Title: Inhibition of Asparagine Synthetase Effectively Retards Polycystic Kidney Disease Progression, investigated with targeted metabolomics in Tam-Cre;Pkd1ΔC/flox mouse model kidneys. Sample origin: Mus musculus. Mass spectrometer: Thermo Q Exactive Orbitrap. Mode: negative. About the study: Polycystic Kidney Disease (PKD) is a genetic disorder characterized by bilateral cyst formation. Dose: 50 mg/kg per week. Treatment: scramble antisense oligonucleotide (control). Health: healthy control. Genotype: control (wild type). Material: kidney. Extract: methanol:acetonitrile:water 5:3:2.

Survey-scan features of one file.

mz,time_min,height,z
147.959,1.31,1.1e5,-
192.067,1.32,2.8e5,-
97.041,1.32,2.3e5,-
203.023,1.32,1.8e5,-
189.990,1.32,1.1e5,-
190.982,1.32,7.2e4,-
113.036,1.32,1.7e5,-
69.009,1.32,1.4e5,-
115.051,1.33,3.4e5,-
217.018,1.33,6.5e4,1
236.992,1.34,7.5e4,-
72.009,1.34,2.0e5,-
86.025,1.34,1.9e5,1
99.020,1.34,1.5e5,-
72.993,1.34,1.0e5,-
78.919,1.34,4.1e5,-
85.004,1.34,1.6e5,-
192.067,1.35,3.1e5,-
97.041,1.35,2.2e5,-
121.030,1.35,9.5e4,-
202.029,1.35,7.5e4,-
98.025,1.37,3.4e5,-
97.041,1.37,2.1e5,-
113.036,1.37,1.7e5,-
115.040,1.37,9.8e4,-
78.919,1.38,4.0e5,-
194.906,1.38,2.6e5,-
117.929,1.38,1.9e5,-
202.026,1.38,1.5e5,-
120.032,1.38,1.2e5,-
113.036,1.39,1.6e5,-
72.009,1.40,1.7e5,-
172.994,1.40,1.6e5,-
68.014,1.41,2.8e5,-
80.917,1.42,4.4e5,-
86.025,1.42,2.0e5,-
187.010,1.42,5.7e5,-
194.906,1.42,3.2e5,-
120.032,1.42,1.3e5,-
93.021,1.42,1.0e5,-
192.067,1.43,5.0e5,-
117.929,1.43,1.8e5,-
216.854,1.43,1.0e5,-
132.923,1.43,7.5e4,-
112.986,1.44,9.1e4,-
97.041,1.44,2.0e5,-
103.004,1.44,6.4e4,-
103.015,1.45,6.6e4,-
115.040,1.45,9.6e4,-
78.919,1.46,4.2e5,-
114.020,1.47,7.5e4,-
68.014,1.47,3.0e5,-
97.041,1.47,2.1e5,-
117.929,1.48,1.9e5,-
78.919,1.48,4.0e5,-
187.010,1.49,5.4e5,-
113.036,1.49,1.7e5,-
109.041,1.49,1.3e5,-
121.030,1.49,1.0e5,-
193.070,1.49,9.6e4,1
291.992,1.49,6.8e4,-
98.025,1.50,3.4e5,-
72.009,1.50,1.9e5,-
74.025,1.50,3.8e5,-
187.010,1.51,5.1e5,-
113.036,1.51,1.6e5,-
120.032,1.51,1.4e5,-
93.021,1.52,9.8e4,-
120.032,1.53,1.3e5,1
116.035,1.53,9.6e4,-
78.919,1.55,4.1e5,-
121.030,1.55,1.1e5,-
113.036,1.55,1.7e5,-
75.009,1.56,4.1e5,-
85.004,1.56,1.5e5,-
78.919,1.56,3.9e5,-
120.032,1.56,1.3e5,-
98.025,1.57,2.9e5,-
120.032,1.59,1.3e5,-
101.024,1.60,1.2e5,-
121.030,1.60,9.4e4,-
283.082,1.60,4.0e5,1
78.919,1.60,4.0e5,-
117.929,1.60,1.5e5,-
72.009,1.62,1.9e5,1
113.036,1.62,1.7e5,-
120.032,1.63,1.2e5,1
97.041,1.64,2.0e5,-
117.929,1.65,1.6e5,-
121.030,1.65,1.0e5,-
194.906,1.66,2.1e5,-
151.040,1.66,9.9e4,-
74.025,1.66,3.3e5,-
72.009,1.66,1.8e5,-
86.025,1.68,1.8e5,1
120.032,1.69,1.3e5,1
187.010,1.70,5.1e5,-
72.009,1.70,1.7e5,-
113.036,1.70,1.6e5,-
221.958,1.71,2.1e5,-
